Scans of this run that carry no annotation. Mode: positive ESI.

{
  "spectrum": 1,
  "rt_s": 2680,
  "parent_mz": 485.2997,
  "peakList": [[149.1511, 11], [189.1820, 6], [229.0925, 13], [247.1524, 6], [275.1158, 5], [311.3576, 6], [337.2765, 8], [355.2104, 7], [366.7924, 7], [396.7955, 5], [397.4268, 20], [403.3716, 5], [413.3826, 6], [421.3772, 6], [426.6781, 7], [427.3871, 12], [429.2022, 38], [430.3635, 6], [449.4595, 9], [450.5112, 6], [467.4950, 80], [468.5016, 100]]
}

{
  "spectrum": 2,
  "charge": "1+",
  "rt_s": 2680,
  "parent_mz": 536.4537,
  "peakList": [[109.1009, 12], [147.0648, 23], [149.0440, 42], [195.1353, 11], [198.9902, 9], [223.9834, 9], [253.7185, 8], [281.0497, 100], [299.0603, 60], [326.9662, 26], [341.0150, 16], [344.9740, 25], [364.3906, 12], [415.0329, 21], [501.1844, 8]]
}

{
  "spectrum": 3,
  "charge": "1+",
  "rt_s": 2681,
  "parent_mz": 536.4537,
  "peakList": [[123.0982, 3], [268.1619, 5], [281.1129, 18], [299.1088, 7], [323.2408, 3], [382.4559, 4], [415.3326, 4], [476.4531, 4], [478.4354, 5], [479.3680, 4], [480.5592, 5], [481.3664, 6], [490.4160, 3], [491.5820, 5], [493.4204, 4], [500.5453, 11], [503.0743, 30], [504.2570, 9], [517.8165, 7], [518.5151, 72], [519.2193, 100], [520.1535, 35]]
}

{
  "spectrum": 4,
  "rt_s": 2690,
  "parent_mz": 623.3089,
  "peakList": [[95.0847, 3], [97.1004, 2], [109.1005, 3], [111.1160, 1], [123.1162, 2], [137.1315, 1], [227.1994, 6], [228.2026, 3], [267.2666, 4], [309.2761, 3], [322.0127, 7], [399.1333, 4], [455.1958, 38], [511.2582, 100], [567.3207, 40]]
}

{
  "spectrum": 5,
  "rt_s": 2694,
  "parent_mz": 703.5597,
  "peakList": [[184.0425, 100], [185.0311, 30], [186.0063, 12], [643.6858, 2], [644.5240, 1], [685.5976, 19], [686.4944, 2], [695.3002, 2]]
}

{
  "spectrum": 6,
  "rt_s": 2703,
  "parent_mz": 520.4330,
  "peakList": [[151.1654, 4], [191.2292, 3], [245.1357, 3], [264.3143, 8], [267.2401, 3], [273.3110, 3], [300.3535, 2], [379.8335, 3], [390.3997, 4], [408.3620, 5], [429.1373, 3], [447.4510, 4], [457.1686, 3], [460.4461, 3], [462.4650, 5], [465.3483, 8], [474.5520, 3], [475.5028, 3], [484.5289, 11], [488.4878, 7], [502.4716, 100], [503.3897, 57]]
}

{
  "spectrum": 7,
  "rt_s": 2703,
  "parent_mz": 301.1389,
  "peakList": [[240.2312, 8], [282.3131, 2], [301.1395, 100]]
}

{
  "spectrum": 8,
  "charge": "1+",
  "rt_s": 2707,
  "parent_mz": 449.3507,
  "peakList": [[85.0566, 42], [86.0893, 22], [99.0925, 33], [100.0883, 16], [109.0703, 2], [123.1407, 6], [141.1169, 100], [142.1162, 83], [143.1440, 21], [148.9962, 5], [150.0903, 4], [151.1463, 3], [165.1900, 2], [289.1355, 37], [290.1491, 98], [291.1442, 93], [307.1525, 7], [308.1958, 36], [309.1436, 40], [337.3149, 2], [391.4379, 6], [431.4362, 27]]
}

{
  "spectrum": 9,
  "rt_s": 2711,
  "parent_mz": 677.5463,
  "peakList": [[124.9995, 1], [184.0726, 100], [185.0761, 28], [186.0769, 14]]
}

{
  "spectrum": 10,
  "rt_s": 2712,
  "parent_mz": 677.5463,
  "peakList": [[184.0583, 100], [185.0832, 22], [186.0606, 10], [555.5097, 5], [621.5214, 5], [659.6249, 14]]
}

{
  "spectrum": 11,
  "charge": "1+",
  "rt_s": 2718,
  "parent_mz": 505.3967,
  "peakList": [[186.2282, 6], [255.1794, 16], [270.2960, 6], [289.1793, 15], [291.2545, 9], [305.1939, 13], [341.3792, 6], [351.3064, 9], [373.3583, 6], [381.3508, 11], [389.3904, 20], [390.2877, 6], [429.4420, 12], [435.3646, 8], [449.5157, 14], [457.6899, 9], [459.7617, 12], [460.3761, 8], [463.5282, 11], [472.0258, 15], [487.4802, 100], [497.0308, 10]]
}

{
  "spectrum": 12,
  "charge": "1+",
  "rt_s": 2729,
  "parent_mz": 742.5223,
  "peakList": [[184.1133, 19], [227.2536, 51], [255.2288, 74], [283.2340, 58], [284.2756, 41], [311.3251, 77], [364.2969, 10], [601.6445, 60], [679.6191, 13], [682.5445, 14], [683.5930, 85], [684.6082, 18], [686.4782, 9], [697.2396, 26], [707.5993, 14], [712.3316, 17], [713.3829, 14], [715.6044, 10], [724.7779, 36], [725.6309, 100], [733.8974, 94], [734.5533, 53]]
}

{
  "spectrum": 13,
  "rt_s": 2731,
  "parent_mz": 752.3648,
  "peakList": [[183.9790, 100], [364.3145, 15], [389.2956, 15], [391.2987, 17], [392.3342, 19], [498.4415, 9], [605.5739, 8], [611.5096, 31], [664.8875, 9], [665.5390, 8], [666.5721, 9], [687.6432, 9], [693.0790, 39], [694.5688, 22], [695.5136, 9], [707.6459, 11], [709.4314, 9], [716.6475, 8], [717.5321, 10], [733.5898, 10], [734.6735, 53], [735.6567, 32]]
}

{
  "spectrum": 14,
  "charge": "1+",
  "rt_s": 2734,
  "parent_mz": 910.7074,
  "peakList": [[115.9794, 3], [121.1087, 3], [124.9898, 4], [125.9330, 4], [171.9994, 4], [231.2427, 4], [251.8697, 4], [260.9083, 4], [283.0176, 100], [284.0216, 11], [341.2993, 5], [376.7799, 4], [435.3151, 4], [481.3021, 4], [628.5349, 6], [633.8383, 4], [642.9825, 4], [650.5116, 11], [651.5291, 5], [706.0079, 4]]
}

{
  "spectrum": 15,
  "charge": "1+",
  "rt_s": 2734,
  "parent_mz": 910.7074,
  "peakList": [[283.0081, 40], [284.2073, 9], [316.3517, 2], [468.4070, 2], [562.6206, 1], [626.3768, 2], [628.6276, 10], [629.7165, 8], [649.5906, 26], [650.5911, 100], [651.6052, 95], [667.9326, 2], [668.5807, 2], [669.6120, 4], [749.5443, 2], [823.8091, 2], [829.9412, 2], [851.6054, 3], [852.6483, 2], [855.0574, 5], [875.8733, 4], [892.5863, 4]]
}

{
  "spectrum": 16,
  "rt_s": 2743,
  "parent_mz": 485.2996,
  "peakList": [[90.0159, 27], [149.0588, 100], [167.0199, 37], [177.1503, 30], [340.3163, 49], [348.8052, 30], [454.3706, 32], [466.4983, 55]]
}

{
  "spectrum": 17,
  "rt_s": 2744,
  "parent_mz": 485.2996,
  "peakList": [[123.1072, 9], [201.1510, 7], [203.2432, 9], [231.2561, 8], [233.2219, 13], [297.2988, 7], [323.3844, 7], [339.2115, 6], [353.2867, 10], [355.0710, 6], [359.2417, 18], [397.3530, 13], [425.4469, 12], [429.3541, 22], [440.5237, 12], [441.4407, 7], [443.4435, 10], [449.5111, 13], [450.5425, 25], [466.7180, 29], [467.4693, 91], [468.4879, 100]]
}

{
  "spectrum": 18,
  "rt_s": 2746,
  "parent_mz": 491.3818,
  "peakList": [[123.1479, 8], [151.1634, 3], [225.1791, 3], [233.2920, 2], [377.4100, 3], [379.3392, 5], [393.3901, 3], [403.3785, 3], [417.3956, 3], [431.5085, 5], [433.4826, 6], [434.8102, 3], [435.4446, 3], [445.0611, 2], [445.8441, 3], [446.5359, 3], [455.5341, 8], [459.5359, 2], [463.6912, 4], [473.5186, 100], [474.4232, 11], [482.9251, 5]]
}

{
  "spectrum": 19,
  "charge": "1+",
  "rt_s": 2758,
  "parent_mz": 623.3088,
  "peakList": [[137.1323, 2], [249.2542, 4], [267.2310, 44], [322.0302, 31], [371.0900, 2], [493.4280, 1], [511.4429, 4], [549.4393, 2], [561.5753, 2], [563.6198, 4], [564.7220, 1], [566.6420, 3], [567.3557, 30], [578.5768, 1], [587.8069, 2], [588.7109, 3], [590.5849, 2], [604.0657, 2], [604.7936, 7], [605.7355, 36], [606.3446, 100], [614.8295, 4]]
}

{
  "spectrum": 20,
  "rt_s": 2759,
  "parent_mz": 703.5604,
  "peakList": [[184.0410, 100], [185.0263, 28], [186.0234, 11], [644.5336, 3], [645.5110, 1], [647.5244, 1], [683.7810, 2], [685.6000, 19], [686.5732, 2], [695.1901, 2], [703.5670, 3]]
}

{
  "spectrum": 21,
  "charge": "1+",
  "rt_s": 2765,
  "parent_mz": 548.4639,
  "peakList": [[153.1632, 8], [210.2087, 15], [211.1883, 9], [228.7448, 5], [351.2920, 8], [357.1701, 7], [418.6639, 11], [457.4972, 7], [472.4399, 6], [475.4346, 5], [488.5807, 9], [490.4594, 7], [493.2943, 72], [503.3106, 6], [504.6990, 7], [512.6514, 12], [513.5018, 8], [530.5930, 100], [531.5369, 49], [532.6418, 16], [540.7318, 7], [548.4717, 92]]
}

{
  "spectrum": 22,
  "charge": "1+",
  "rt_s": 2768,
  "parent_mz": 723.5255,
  "peakList": [[146.9811, 12], [184.0726, 3], [500.4811, 3], [518.4885, 2], [540.4725, 100], [664.4639, 39]]
}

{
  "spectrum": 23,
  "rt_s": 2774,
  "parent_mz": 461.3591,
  "peakList": [[85.1165, 36], [99.1002, 28], [121.0717, 11], [141.1222, 37], [149.0577, 12], [165.1640, 4], [167.0471, 18], [191.0752, 16], [209.0616, 22], [219.2154, 4], [233.1508, 3], [289.1928, 45], [303.0602, 26], [307.1758, 100], [319.8685, 6], [321.2399, 75], [403.4812, 4], [405.4084, 11], [415.3967, 4], [425.4241, 4], [443.4535, 43], [444.2722, 16]]
}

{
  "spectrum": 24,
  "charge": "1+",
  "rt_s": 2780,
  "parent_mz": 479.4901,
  "peakList": [[109.1186, 1], [140.1021, 38], [151.0200, 1], [167.9471, 1], [179.1962, 1], [309.3135, 1], [335.3508, 1], [340.3550, 1], [348.3822, 1], [367.3150, 1], [391.3125, 1], [419.3577, 1], [421.4780, 2], [423.2183, 5], [424.2307, 1], [433.4292, 9], [434.3598, 11], [435.4058, 1], [443.5115, 1], [461.4421, 23], [462.4030, 20], [479.4922, 100]]
}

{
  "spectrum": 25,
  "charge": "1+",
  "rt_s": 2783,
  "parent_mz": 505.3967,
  "peakList": [[142.1422, 3], [165.0999, 5], [167.1110, 3], [196.1003, 3], [262.3154, 3], [274.2479, 3], [275.3274, 6], [345.7280, 5], [349.1828, 5], [352.2881, 3], [362.3413, 4], [377.3448, 5], [421.7472, 4], [441.6828, 3], [447.3334, 9], [449.4503, 16], [458.5006, 4], [459.3855, 6], [471.4978, 5], [473.5485, 5], [487.5561, 100], [489.6507, 3]]
}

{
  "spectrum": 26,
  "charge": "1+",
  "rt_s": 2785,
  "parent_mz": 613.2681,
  "peakList": [[221.2166, 1], [239.2213, 28], [264.2374, 1], [285.1783, 1], [340.0598, 13], [356.2712, 1], [357.1413, 2], [555.4740, 1], [557.5339, 5], [567.5394, 1], [578.6124, 1], [594.5588, 8], [596.1207, 100]]
}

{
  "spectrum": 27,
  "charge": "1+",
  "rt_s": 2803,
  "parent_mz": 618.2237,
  "peakList": [[280.2603, 7], [308.1877, 14], [317.2809, 7], [349.3749, 8], [355.2767, 7], [361.3153, 16], [481.3531, 8], [506.5169, 13], [517.9475, 8], [520.8258, 10], [560.4495, 10], [561.8255, 19], [562.5994, 9], [572.5936, 11], [573.5778, 10], [581.6374, 11], [582.5664, 10], [583.4858, 8], [599.7072, 58], [600.6231, 100], [601.5479, 38], [608.9769, 12]]
}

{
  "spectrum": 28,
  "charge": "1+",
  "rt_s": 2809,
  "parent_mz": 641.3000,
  "peakList": [[192.9502, 3], [228.1268, 6], [241.2382, 3], [283.1779, 2], [314.3228, 4], [340.1126, 6], [341.3658, 3], [371.3580, 3], [497.5423, 3], [500.7665, 3], [509.8172, 2], [513.2961, 3], [529.4219, 7], [554.2821, 2], [567.7045, 5], [582.9111, 3], [583.5839, 7], [585.4985, 100], [605.6147, 4], [609.4510, 4], [622.9897, 10], [624.1263, 65]]
}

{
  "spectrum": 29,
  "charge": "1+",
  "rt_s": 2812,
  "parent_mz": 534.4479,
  "peakList": [[165.1380, 5], [227.1526, 6], [251.3120, 5], [280.2852, 5], [306.3269, 7], [334.8394, 6], [336.7454, 6], [419.3584, 6], [422.4229, 5], [447.4643, 10], [448.3576, 5], [476.5308, 14], [478.0206, 7], [478.9583, 10], [488.5583, 6], [489.4665, 7], [492.4763, 11], [498.3791, 12], [499.3908, 11], [502.5921, 6], [516.5370, 100], [517.4318, 33]]
}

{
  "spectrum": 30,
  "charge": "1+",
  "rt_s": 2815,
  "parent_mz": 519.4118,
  "peakList": [[109.0576, 2], [111.1131, 2], [165.1801, 2], [179.2012, 2], [193.2276, 4], [221.0752, 2], [265.3305, 3], [293.2849, 3], [309.3192, 2], [363.2644, 3], [365.2542, 2], [405.4854, 2], [407.4732, 4], [419.2637, 4], [445.4572, 3], [459.5043, 4], [461.4193, 3], [463.3558, 21], [473.5450, 2], [474.4420, 3], [501.5097, 100], [502.4718, 4]]
}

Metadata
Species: Homo sapiens
Instrument: LTQ Orbitrap Velos
This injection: extract: MPLEx chloroform phase (lipids); material: primary human microvascular endothelial cells; method: lipidomics, positive mode, HSS T3 column, LTQ Orbitrap Velos; treatment: icMERS-CoV infection; time: 12 h
Dataset: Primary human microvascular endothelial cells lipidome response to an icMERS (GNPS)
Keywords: omics, lipidomics, MERS-CoV
